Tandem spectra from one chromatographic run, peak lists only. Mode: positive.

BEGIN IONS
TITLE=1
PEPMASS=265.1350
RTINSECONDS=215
102.0461 20
105.0752 6
115.0530 20
117.0664 17
128.0634 10
130.0385 15
131.0473 9
141.0664 6
144.0598 8
145.0650 34
147.0451 17
156.0579 9
160.0536 10
172.0526 6
173.0589 100
175.0394 7
176.0361 6
177.1616 7
187.0762 8
190.0620 34
191.0637 7
203.0682 20
204.0727 7
205.0859 92
205.1193 9
206.0903 22
207.1366 11
210.1037 7
217.0844 45
219.0959 7
220.0339 7
223.0967 9
235.0956 12
243.0462 6
258.1644 6
263.1313 9
END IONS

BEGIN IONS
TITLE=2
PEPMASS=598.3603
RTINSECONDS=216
106.0332 13
117.0365 14
123.1099 12
124.9995 23
135.0791 24
171.1196 12
173.0967 12
181.0864 12
184.0739 100
185.0764 24
193.0939 16
201.0958 12
213.0883 13
238.1551 15
240.1136 16
308.2039 13
327.1602 12
330.1988 17
343.2149 12
347.0970 13
353.2057 13
381.2146 18
421.7354 14
423.2638 13
427.1914 12
428.1988 18
461.8637 13
483.1555 13
497.6802 13
505.1815 12
522.1555 12
549.3550 13
574.9641 13
579.3584 15
595.3575 25
596.3453 26
END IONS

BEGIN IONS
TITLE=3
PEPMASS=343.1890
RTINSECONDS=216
91.0505 4
99.0442 4
105.0334 46
106.0370 4
123.0481 4
123.0790 5
125.0655 4
134.0275 4
141.0711 5
147.1160 4
148.0749 4
151.0412 5
153.0834 4
163.0745 100
164.0788 18
165.0494 6
171.1248 4
176.1232 5
181.0469 6
185.0812 5
187.0719 8
189.0923 5
197.1122 4
199.1327 4
209.1193 5
221.9817 4
238.0968 5
243.1019 5
267.0889 5
291.2002 10
298.2061 4
299.0926 5
304.1163 4
307.1415 5
324.2145 6
325.1454 4
END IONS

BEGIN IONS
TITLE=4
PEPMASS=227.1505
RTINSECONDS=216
91.0543 11
95.0839 7
111.0475 8
116.0642 8
117.0709 8
119.0860 12
121.0669 8
123.0834 7
127.0753 12
135.1163 36
136.1174 13
139.0768 14
145.1005 19
147.1087 8
149.0596 22
151.0700 7
155.0824 8
163.1118 100
164.1133 15
169.0996 8
171.1066 8
175.0588 7
181.1225 55
182.1313 10
186.9617 7
194.0925 9
195.1326 8
196.1058 7
204.9740 7
207.0583 13
209.0771 10
209.1169 68
210.1188 14
215.0227 8
215.0926 8
221.8099 7
END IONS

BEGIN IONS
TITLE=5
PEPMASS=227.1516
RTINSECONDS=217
93.0702 9
95.0855 7
105.0343 7
105.0706 5
107.0504 6
107.0854 7
109.1007 7
117.0751 5
119.0853 4
121.0647 4
121.1004 13
123.0790 4
125.0598 6
127.0775 4
133.1055 10
135.1159 38
139.0475 4
142.0622 6
145.1011 22
149.0582 10
151.1071 4
163.1119 100
164.1140 18
180.1351 6
181.1221 49
182.1222 7
189.0894 6
191.1055 8
193.1233 5
209.1169 84
209.1561 10
210.1181 14
217.0945 4
225.1436 7
END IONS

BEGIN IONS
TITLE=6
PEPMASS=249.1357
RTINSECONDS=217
105.0731 81
128.0760 81
128.9460 81
134.0642 100
135.0790 74
142.0741 89
169.1047 70
175.0850 81
184.0898 78
185.0865 70
185.1055 78
189.1195 93
193.0882 70
203.1421 70
206.0713 96
210.1295 81
212.1142 85
220.1016 89
230.0907 96
231.1514 89
232.0703 70
243.0522 78
END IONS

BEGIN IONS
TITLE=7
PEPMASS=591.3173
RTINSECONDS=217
99.0837 6
120.0539 6
123.1143 7
133.0624 6
147.0827 6
191.0410 5
207.0675 6
225.1117 6
247.1359 7
275.1357 6
289.0825 7
330.1860 6
337.1002 10
340.1204 6
341.2103 6
351.1758 8
363.1709 8
365.1354 100
365.1876 9
366.1325 24
367.1513 8
367.2103 9
379.1675 6
388.6686 8
407.2369 6
421.2479 7
432.1737 6
436.2295 6
438.1834 6
516.1484 6
534.2776 6
560.7179 6
564.6606 7
573.1442 6
588.7515 6
591.3217 12
END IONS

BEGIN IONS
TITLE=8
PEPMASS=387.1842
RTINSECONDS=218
106.0474 15
110.0357 16
115.0565 15
131.0860 20
167.0700 15
191.0657 17
195.0641 28
200.0538 18
206.0702 26
220.0514 16
233.0535 24
235.0326 17
235.0762 17
245.0609 15
247.0751 15
249.0938 15
250.0596 16
262.0569 18
281.1102 15
287.0710 19
289.1500 15
305.0836 27
319.0954 56
333.2074 18
337.1071 100
338.1108 23
339.1258 35
349.2032 18
351.1206 41
351.2182 18
352.1311 16
357.1314 28
359.1404 16
369.1354 69
370.1374 32
385.2159 19
END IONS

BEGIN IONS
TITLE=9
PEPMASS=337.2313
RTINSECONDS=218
115.0574 35
150.0652 33
151.1119 29
155.1070 28
166.0522 35
168.1077 25
169.0684 38
177.1244 28
181.0916 36
182.0587 39
185.0594 38
185.1297 30
193.1185 30
215.0924 29
225.1444 33
235.0874 32
235.1423 32
245.1208 30
255.0621 29
261.1018 48
265.0132 28
265.1880 36
275.1647 32
279.0833 35
281.1064 36
300.0833 32
301.1865 48
303.1703 32
305.0737 32
307.0946 35
321.2069 35
326.1394 43
333.9047 28
335.1374 28
335.1788 100
335.2187 64
END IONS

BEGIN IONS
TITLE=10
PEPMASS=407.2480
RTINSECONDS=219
97.1008 39
105.0669 39
124.9920 39
131.0928 45
138.1277 45
146.0687 41
154.0811 39
157.0842 39
170.0704 45
178.0623 41
192.1114 39
193.0767 47
195.0935 49
199.1521 49
201.0392 43
201.1633 41
223.0966 41
227.1236 47
229.2018 39
245.1320 84
249.1401 43
293.1353 47
302.1084 49
304.1264 45
315.1886 41
327.1132 53
333.7303 45
366.1226 45
369.1838 51
371.1984 65
373.1878 78
376.1151 43
391.2440 63
400.6648 47
405.1850 98
405.2288 100
END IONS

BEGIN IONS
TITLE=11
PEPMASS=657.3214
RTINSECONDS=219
97.0298 7
107.0492 7
123.0455 5
125.0542 7
133.0641 7
138.0272 8
140.0475 11
149.0604 9
151.0750 9
153.0521 10
155.0685 7
173.0573 7
181.0498 100
182.0538 14
183.0543 7
199.0562 9
200.0672 6
207.1010 7
241.0767 6
251.1824 5
283.0770 6
315.1519 6
321.1512 15
332.6851 6
339.1562 17
340.1610 9
343.0996 46
344.1062 12
349.1926 6
357.1695 9
363.1595 6
403.1985 8
405.1531 6
429.1410 6
497.2408 6
655.3879 6
END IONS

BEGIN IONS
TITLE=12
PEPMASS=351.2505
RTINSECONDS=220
105.0711 12
111.0475 13
123.0408 19
139.0760 11
143.0878 11
145.0986 11
149.0951 10
171.1013 10
193.1545 10
195.1158 13
197.1205 10
204.0868 10
205.0707 10
205.1180 10
207.1344 14
213.1114 11
227.1237 11
235.1089 15
237.0892 10
240.1135 12
241.1508 11
255.1797 18
259.1299 10
260.1390 10
263.1620 11
270.0785 17
274.1532 11
279.1067 11
291.1550 14
303.1101 10
315.1499 13
317.2096 10
333.1242 13
333.1568 10
349.1632 26
349.1992 100
END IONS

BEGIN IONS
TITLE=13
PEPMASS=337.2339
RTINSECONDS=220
93.0322 12
97.0637 12
107.0510 13
137.0596 15
141.0592 11
145.0886 18
149.0611 12
150.0604 13
158.9939 12
183.1011 16
188.1147 11
193.1186 11
195.1214 12
202.0865 13
209.0559 12
215.1042 13
230.0756 12
235.0815 12
243.1731 11
249.0900 12
250.0952 13
261.1469 13
269.2115 13
288.1604 13
291.1414 12
291.9188 11
295.1650 12
299.1978 12
317.1734 12
319.1499 12
322.2091 11
327.1708 12
329.6533 12
335.1395 29
335.1838 100
335.2203 16
END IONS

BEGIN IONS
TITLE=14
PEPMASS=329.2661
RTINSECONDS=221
103.0531 8
105.0333 28
105.0670 7
109.1013 8
115.0532 9
123.0790 7
125.0949 13
137.0224 7
137.0992 12
141.0876 10
149.0597 100
151.1120 8
164.0651 9
182.0427 7
182.1688 7
183.1038 8
189.1195 7
199.1494 7
210.1209 8
211.1674 14
223.1324 7
225.0729 7
243.1638 10
250.9984 7
253.0847 7
268.0938 7
270.0963 8
274.1960 11
275.1618 7
277.1736 9
279.1915 30
293.2129 8
294.2060 7
306.1200 8
309.2377 8
313.1976 13
END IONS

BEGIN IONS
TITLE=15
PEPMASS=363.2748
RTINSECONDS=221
105.0326 57
125.0957 29
127.0790 30
129.0874 30
141.0879 30
143.1054 78
163.0760 100
164.0773 66
165.1264 27
167.0710 35
177.1271 27
183.1388 28
199.1398 30
203.1272 48
204.1152 34
217.1406 73
218.1527 63
225.0998 30
238.0722 30
243.0981 54
271.1928 33
272.1029 27
272.1324 27
275.1945 27
277.1273 33
301.0969 27
308.2024 27
312.1851 29
325.0992 28
327.2185 41
337.1058 29
345.1844 29
345.2285 79
357.1247 28
361.1624 39
361.2003 29
END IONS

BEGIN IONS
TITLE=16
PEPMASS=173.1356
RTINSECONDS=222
92.8980 5
95.0855 16
99.0883 5
101.0575 8
105.0364 7
107.0901 5
109.0664 4
109.1013 33
113.0617 7
115.0703 5
117.0721 4
119.0868 25
120.0858 5
127.1098 7
128.0333 4
132.0037 5
135.0819 5
137.0964 37
141.0876 5
155.1063 100
156.1079 22
161.0814 5
171.0965 4
END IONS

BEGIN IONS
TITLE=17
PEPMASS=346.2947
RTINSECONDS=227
105.0337 16
107.0827 10
109.1043 7
123.0801 12
149.0637 9
149.0975 16
155.1065 19
163.0763 25
164.0772 26
165.0883 6
169.1205 10
177.0599 6
193.1602 12
196.0976 7
205.1289 9
209.1556 8
211.1697 33
215.1774 8
233.1912 10
257.1842 7
269.1354 12
273.1552 7
275.2006 8
276.2065 10
278.1281 7
285.1615 7
293.2127 56
294.2128 16
295.2184 11
304.1651 6
311.1843 8
311.2210 100
312.2252 28
321.1026 7
327.1749 8
329.1926 6
END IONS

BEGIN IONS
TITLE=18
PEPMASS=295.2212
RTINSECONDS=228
93.0726 9
107.0882 5
121.0658 12
121.1037 5
123.1151 5
125.0631 10
127.0772 5
127.1132 23
149.0977 4
151.1121 7
155.1078 6
156.1142 8
157.1020 7
161.0979 9
179.1024 7
181.1240 5
183.1373 11
190.1199 4
191.1071 12
193.1658 4
197.1139 6
199.1213 5
200.0907 5
205.1251 7
207.1375 5
209.1157 100
210.1209 7
211.1268 6
224.1108 5
225.0956 5
231.1326 5
257.2477 6
277.1818 15
278.1850 9
279.0719 5
293.1717 10
END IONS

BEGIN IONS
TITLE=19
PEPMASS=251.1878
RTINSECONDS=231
105.0303 45
109.0681 40
140.1439 51
149.1291 55
159.0315 47
161.0966 68
173.1333 53
190.8350 49
195.1007 40
198.0120 53
203.0997 43
210.1239 47
215.0165 62
222.1061 49
230.0998 43
231.1156 36
233.1513 36
234.1527 47
240.1351 49
249.1456 100
END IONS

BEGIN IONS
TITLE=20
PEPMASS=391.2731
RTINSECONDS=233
107.0859 5
171.0997 6
203.1273 7
213.1135 16
217.1453 11
218.1461 4
227.1286 5
231.1244 14
232.1269 8
245.1393 25
313.1617 5
355.2117 26
356.2188 8
373.2216 100
374.2243 16
375.2265 7
389.1935 10
END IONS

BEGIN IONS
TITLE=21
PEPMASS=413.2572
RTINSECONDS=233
91.0563 40
127.0769 38
143.0642 37
147.1199 38
148.0508 37
149.0662 37
151.1097 34
152.0693 34
171.0834 34
178.0892 37
187.1292 51
197.1208 49
199.1525 32
201.0960 38
203.1537 32
205.1566 41
207.1490 34
208.0944 43
208.1431 34
217.0818 87
241.1593 38
245.1413 34
257.0988 32
261.1216 35
273.0421 32
297.1842 34
299.1754 43
306.1066 37
325.2180 34
342.2620 34
352.1308 40
361.2300 53
375.2026 43
402.1381 35
411.1656 100
411.2054 37
END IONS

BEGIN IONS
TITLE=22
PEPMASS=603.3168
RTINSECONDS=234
125.0589 5
139.0383 4
139.0782 5
141.0925 5
147.0751 4
149.0613 5
153.0564 4
166.0832 4
181.0491 4
261.1113 20
262.1112 5
265.0752 4
277.1624 4
293.1841 7
295.2303 5
300.1837 4
363.2208 4
365.1349 100
365.2336 7
366.1407 31
367.1481 5
382.2209 4
396.4806 5
403.2351 5
407.1210 4
419.2434 4
519.3157 4
550.3391 8
586.3041 5
END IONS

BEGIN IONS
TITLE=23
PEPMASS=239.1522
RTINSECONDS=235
99.0403 11
105.0334 100
106.0375 15
139.0734 8
141.0688 8
146.0593 8
153.0564 9
158.9940 8
163.0405 9
163.0758 83
163.1141 7
164.0780 12
165.0858 7
169.0893 8
170.0602 8
177.0876 9
177.9856 8
202.0471 8
203.0204 9
209.0704 9
211.0241 10
221.0082 8
222.1476 8
223.1257 10
223.1711 8
230.0848 8
239.1503 7
END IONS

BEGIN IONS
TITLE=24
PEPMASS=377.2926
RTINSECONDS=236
97.1024 4
107.0845 5
125.0955 21
149.0579 6
155.1072 4
161.1371 4
167.1097 4
199.1296 6
200.1328 5
217.1431 62
218.1469 6
267.1945 9
285.1983 5
325.2085 6
337.0935 6
359.2439 100
360.2451 22
361.2608 6
375.1811 10
END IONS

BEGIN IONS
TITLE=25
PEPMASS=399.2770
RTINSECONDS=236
109.0599 49
117.0365 53
137.0597 41
137.0970 65
143.1065 45
149.0977 53
149.1330 41
151.1145 41
159.1194 45
195.1104 90
197.1095 80
205.9345 45
208.0713 41
208.1028 41
213.1107 51
233.0741 41
235.1640 90
237.1071 41
240.1784 41
249.0526 43
256.0605 45
256.0955 49
256.2514 51
257.1082 43
310.1162 49
325.2393 53
337.2449 45
363.2149 43
363.2452 43
365.2183 84
365.2639 45
379.2841 43
388.2106 43
389.7045 47
397.1906 71
397.2258 100
END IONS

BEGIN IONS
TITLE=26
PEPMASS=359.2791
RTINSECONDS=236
105.0336 32
105.0651 5
106.0332 5
107.0861 5
125.0255 5
125.0953 10
131.0475 5
143.1084 5
155.1072 7
163.0754 100
164.0789 11
164.9807 5
179.0163 5
191.0703 5
191.1017 5
205.1051 5
207.0573 5
207.1031 5
211.1108 5
217.1533 5
218.1154 5
220.0771 7
222.0677 5
255.1228 6
261.1022 5
265.1560 5
295.0867 5
305.1779 5
307.1996 9
311.1745 5
323.1594 6
323.1892 5
324.7483 5
327.1752 6
344.1624 5
357.2160 5
END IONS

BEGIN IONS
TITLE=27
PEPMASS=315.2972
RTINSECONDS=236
105.0350 21
149.0595 44
150.0643 6
151.0632 5
212.2006 100
213.2044 16
END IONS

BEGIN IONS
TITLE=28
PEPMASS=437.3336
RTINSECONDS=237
109.0661 16
119.0865 20
125.0633 19
159.1093 20
160.1090 17
163.0380 17
187.1073 16
191.1071 16
193.0831 16
206.0487 19
207.0602 17
217.0684 16
219.1766 16
226.0884 17
231.1248 20
233.0984 23
237.1059 22
244.1665 16
251.1277 17
253.1672 16
256.1241 16
263.1204 18
277.1838 18
293.2081 16
295.1106 16
307.2275 16
335.1866 23
342.1588 16
347.2231 16
375.2280 27
387.1380 19
394.1324 19
416.1443 20
420.2792 16
435.2396 100
435.2701 61
END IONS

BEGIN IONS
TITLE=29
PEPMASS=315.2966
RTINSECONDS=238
91.0524 4
95.0506 4
105.0340 37
106.0379 6
119.0150 4
121.1020 4
135.0769 4
145.0495 5
147.0823 4
149.0596 100
150.0625 17
155.1097 4
163.0699 5
179.0801 5
182.0732 4
199.0963 6
201.1156 4
205.1193 4
206.0829 6
208.1057 5
209.1165 6
212.1990 20
214.0821 4
221.0911 5
238.1859 4
257.0859 5
259.2038 4
259.7130 4
277.1805 5
278.1954 10
280.1543 5
283.1572 5
293.0547 5
295.2131 4
END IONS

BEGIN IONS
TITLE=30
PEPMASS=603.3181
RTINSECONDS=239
197.0107 4
210.1095 4
215.0214 6
229.0786 6
245.0401 5
261.1108 30
365.1358 100
365.1986 5
366.1391 23
367.1796 6
END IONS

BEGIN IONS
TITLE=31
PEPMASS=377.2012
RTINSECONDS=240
99.0422 5
105.0325 5
178.9994 6
197.0111 5
231.1323 5
258.1012 100
259.1033 13
295.0843 9
295.1547 5
313.0963 8
375.1770 4
375.2193 8
END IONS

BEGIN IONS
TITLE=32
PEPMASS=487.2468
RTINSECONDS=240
101.0607 7
107.0478 7
130.0660 8
133.0693 7
138.0272 8
145.0709 7
149.0585 8
157.0594 7
165.0546 7
173.0678 8
175.0718 7
177.0543 9
182.0507 7
185.0189 7
191.0382 7
191.0712 9
200.0820 8
211.1366 7
219.0675 10
219.0999 8
227.1255 12
231.1353 7
245.1396 9
249.1422 9
249.1850 8
258.1003 7
261.1119 35
291.1040 10
319.6553 7
325.1441 100
326.1516 18
393.1222 7
405.3093 7
447.1670 15
466.1890 9
485.2387 24
END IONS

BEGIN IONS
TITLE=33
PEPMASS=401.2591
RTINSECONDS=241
105.0323 44
107.0860 29
111.0810 45
117.0687 30
120.0866 29
123.0415 34
157.0803 72
168.0257 31
171.1048 55
175.1018 39
177.0583 30
179.0666 32
182.0212 34
189.1152 50
209.1220 31
213.1119 59
215.1250 47
217.0769 30
224.1075 31
226.1061 30
227.1257 100
228.1323 46
229.0755 32
238.0998 60
247.1640 29
262.1374 29
277.1471 32
322.1698 31
331.1169 29
363.1425 30
367.2051 49
383.2068 61
384.2055 44
385.2242 30
386.2149 30
399.2561 36
END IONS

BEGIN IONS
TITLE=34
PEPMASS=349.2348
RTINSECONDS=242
95.0489 48
109.0287 64
113.0637 60
119.0865 50
123.1187 50
133.1038 57
139.0546 60
139.0734 52
140.9767 60
144.9800 52
151.0949 100
159.1193 50
167.1058 50
169.1203 62
189.0950 57
205.1221 48
206.0856 71
207.1001 52
209.1173 55
223.1384 50
227.1298 50
230.0938 48
236.0000 57
242.1450 74
251.1591 50
253.9839 48
255.1767 57
266.1215 52
271.1659 57
277.1737 57
279.2397 52
297.1804 52
301.0556 48
307.2483 55
319.0870 50
347.1840 76
END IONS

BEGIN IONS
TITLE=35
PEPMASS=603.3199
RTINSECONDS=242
261.1115 13
262.1150 7
365.1361 100
366.1392 17
367.2138 5
END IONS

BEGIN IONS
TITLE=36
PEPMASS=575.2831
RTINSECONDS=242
119.0865 6
129.0228 4
161.1345 4
220.9934 4
261.1088 41
262.1123 8
265.1188 4
337.1053 100
338.1118 19
339.1119 5
340.0656 5
365.1391 5
573.3062 6
END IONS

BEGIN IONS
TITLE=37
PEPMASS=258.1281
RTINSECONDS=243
105.0331 36
117.0900 16
160.9905 7
163.0756 100
164.0788 15
179.0018 10
197.0116 16
197.0829 10
239.1273 92
240.1312 34
241.1350 5
END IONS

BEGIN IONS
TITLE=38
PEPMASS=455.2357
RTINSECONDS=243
105.0691 13
133.1061 18
140.1234 13
146.9737 13
163.0786 16
164.0932 12
173.0799 13
184.0737 15
199.1271 13
214.0646 13
217.1229 18
227.1568 15
228.1798 13
229.1539 15
231.0539 17
234.0950 13
244.0421 15
261.1081 26
265.1980 13
288.0829 13
321.1289 15
327.6747 15
334.1049 13
337.6664 13
338.1289 17
338.1582 17
408.1765 22
421.2151 13
421.3150 16
423.2924 15
425.6600 13
439.2456 15
445.7363 17
452.2602 29
453.2076 100
453.2711 33
END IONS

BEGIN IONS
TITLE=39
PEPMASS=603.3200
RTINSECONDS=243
129.1042 4
147.0871 4
151.0949 6
209.1251 4
261.1080 41
269.1856 4
365.1355 100
366.1366 30
367.2154 4
457.1756 5
515.2999 4
562.1598 5
END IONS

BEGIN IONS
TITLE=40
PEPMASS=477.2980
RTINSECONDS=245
105.0333 52
106.0348 8
117.0906 24
121.1001 5
163.0750 100
164.0785 21
213.1117 4
227.1300 5
239.1279 95
240.1301 16
241.1350 6
445.2434 4
457.2472 6
459.2575 4
END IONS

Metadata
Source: Homo sapiens
Instrument: maXis
Study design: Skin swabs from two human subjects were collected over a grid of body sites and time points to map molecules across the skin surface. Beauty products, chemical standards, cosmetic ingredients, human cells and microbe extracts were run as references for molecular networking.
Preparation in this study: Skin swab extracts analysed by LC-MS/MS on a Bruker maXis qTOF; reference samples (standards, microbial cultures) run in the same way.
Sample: material: skin swab
Project: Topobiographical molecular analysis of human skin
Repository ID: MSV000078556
